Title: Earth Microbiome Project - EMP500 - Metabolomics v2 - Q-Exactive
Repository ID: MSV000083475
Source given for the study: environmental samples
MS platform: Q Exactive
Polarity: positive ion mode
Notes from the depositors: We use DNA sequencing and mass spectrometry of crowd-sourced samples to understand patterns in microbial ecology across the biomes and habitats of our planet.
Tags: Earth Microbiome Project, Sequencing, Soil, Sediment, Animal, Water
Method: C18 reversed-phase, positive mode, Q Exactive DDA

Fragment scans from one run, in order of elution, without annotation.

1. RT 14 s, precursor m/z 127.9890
68.9524	4
68.9825	12
82.0139	15
86.9928	31
100.0243	97
105.0033	100
110.0087	8
118.0349	37
123.0138	24

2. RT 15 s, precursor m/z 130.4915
68.9524	27
84.9599	5
88.9527	11
88.9903	6
97.0077	9
102.0219	26
102.9115	100
107.0009	31
117.8986	15
120.0325	11
125.0112	7

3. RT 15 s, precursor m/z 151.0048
68.9524	57
68.9825	5
82.0138	10
82.9451	12
86.9928	11
100.0244	64
104.9080	13
105.0033	33
106.9762	7
110.0088	7
115.9816	8
118.0349	22
118.9838	9
123.0137	9
127.9892	5
128.0192	100
132.9027	69
146.0298	20

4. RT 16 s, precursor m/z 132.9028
104.9078	58
119.8949	9
132.9027	100

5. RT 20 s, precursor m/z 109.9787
68.9524	28
68.9825	13
82.0139	8
86.9928	27
100.0244	51
105.0033	100

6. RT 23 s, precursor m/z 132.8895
104.9078	100
119.8949	14

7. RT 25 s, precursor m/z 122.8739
56.9652	2
58.9982	2
68.9524	5
72.9374	5
77.0087	2
80.0497	2
82.0141	3
90.9478	3
95.0491	1
100.0243	24
108.9583	1
118.0349	9
122.8739	100

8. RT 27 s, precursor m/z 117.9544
58.0656	56
58.9538	50
59.0734	72
67.9521	33
76.9282	100
99.9799	4
100.0243	16
105.9762	7
106.9762	8
115.9816	6

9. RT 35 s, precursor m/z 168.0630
116.9662	10
136.0756	100
150.0913	32
168.0641	43

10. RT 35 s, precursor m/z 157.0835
50.9032	5
56.9652	10
59.0249	4
97.0649	19
101.9270	5
115.9644	8
125.0361	17
126.9554	5
129.9282	5
157.0838	100

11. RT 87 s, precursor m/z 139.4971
74.0967	42
80.9452	15
98.9557	5
114.0891	4
116.9660	100

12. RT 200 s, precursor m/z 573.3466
87.0442	53
89.0598	100
107.0702	7
133.0858	41

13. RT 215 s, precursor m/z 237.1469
66.0870	3
73.0273	3
74.0168	3
100.1308	3
149.0961	4
191.0592	31
209.0695	11
237.1460	100

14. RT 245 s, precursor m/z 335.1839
223.9081	5
238.8808	6
277.1415	28
335.1827	100

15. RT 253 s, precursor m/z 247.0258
124.0870	100
247.0250	7

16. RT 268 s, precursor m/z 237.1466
149.0234	23
193.0496	41
237.1461	100

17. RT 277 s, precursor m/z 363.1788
90.9769	4
123.0416	10
166.0152	4
234.2426	4
235.1292	4
303.1569	100
345.2039	4
363.1734	39

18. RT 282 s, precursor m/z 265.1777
57.0704	4
84.0056	4
95.0856	8
109.1015	7
128.9534	6
137.0964	9
219.0907	13
247.1335	7
247.1700	7
265.1776	100

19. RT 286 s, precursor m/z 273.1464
59.8973	4
62.9221	4
72.9822	4
84.0812	19
85.0842	12
228.0965	5
255.2519	10
269.1745	5
273.1461	100

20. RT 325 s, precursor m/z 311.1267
142.9386	100
149.1322	5
170.2001	4
311.1277	33

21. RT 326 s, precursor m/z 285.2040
97.1014	7
237.1079	9
239.1225	4
240.2318	12
244.1290	8
262.1394	91
285.2044	100

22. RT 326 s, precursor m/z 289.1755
90.9768	47
220.9348	8
289.1754	100

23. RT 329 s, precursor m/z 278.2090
57.0704	42
105.0698	5
163.0388	14
166.0515	4
177.0909	12
205.0863	19
219.1021	44
222.1130	17
233.1160	5
233.1539	22
260.1644	24
261.1487	100
261.1765	5
278.2093	65

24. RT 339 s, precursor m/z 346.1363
56.9654	18
136.9219	7
154.9324	24
172.9428	89
190.9533	100
195.9586	5
243.1633	5
323.1199	20
341.1310	62

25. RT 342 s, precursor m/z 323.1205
56.9574	9
56.9654	12
107.9233	10
142.9389	34
154.9329	15
172.9426	86
190.9531	100
323.1234	55

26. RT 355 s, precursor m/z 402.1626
96.9793	7
128.9857	11
146.9973	8
192.9478	12
210.9586	77
228.9695	100
246.9798	8
361.1355	56
361.1742	8
379.1464	97
382.1548	6
397.1577	13

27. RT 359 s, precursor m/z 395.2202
128.8977	6
149.1011	5
197.2012	36
339.1557	9
358.7715	7
358.8827	7
377.3530	18
395.2199	100

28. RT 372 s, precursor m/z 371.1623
79.9864	5
87.0332	5
89.0597	17
121.0992	6
133.0859	9
167.0451	6
268.2628	15
278.2278	5
335.9925	6
371.1629	100

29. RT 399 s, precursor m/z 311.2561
85.9338	6
177.0989	8
243.1362	12
282.3453	7
311.2549	100

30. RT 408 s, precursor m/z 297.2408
57.0703	7
67.0547	3
69.0702	5
71.0857	8
81.0702	5
85.1012	4
93.0698	5
95.0857	10
109.1013	7
121.1011	6
123.1168	5
237.2210	5
251.2373	5
262.2661	4
279.2333	7
283.0286	5
292.1287	6
297.2403	100

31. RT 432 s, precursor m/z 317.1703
62.9822	100
231.1698	12
249.1806	13

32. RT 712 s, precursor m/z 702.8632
90.9767	47
158.9642	56
226.9517	100
362.9257	9

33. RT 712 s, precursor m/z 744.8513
64.9778	51
200.9522	100
336.9268	25
404.9157	5

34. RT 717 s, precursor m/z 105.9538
60.9869	6
64.9276	42
78.9972	14
97.0076	100
99.0033	14

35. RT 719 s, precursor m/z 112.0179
70.9421	100
88.0043	5
88.9524	74
89.0020	96
98.0073	44
106.9629	19

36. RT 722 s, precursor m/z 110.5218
77.9989	20
87.0041	100
88.0042	17
90.9477	5
96.0093	5
97.0095	6

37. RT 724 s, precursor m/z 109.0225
67.9352	100
72.9374	5
77.0013	9
85.9456	6
86.0065	59
90.9477	4
95.0117	4

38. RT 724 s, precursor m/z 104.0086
60.9869	5
62.9295	46
78.9972	14
97.0076	100
99.0033	9
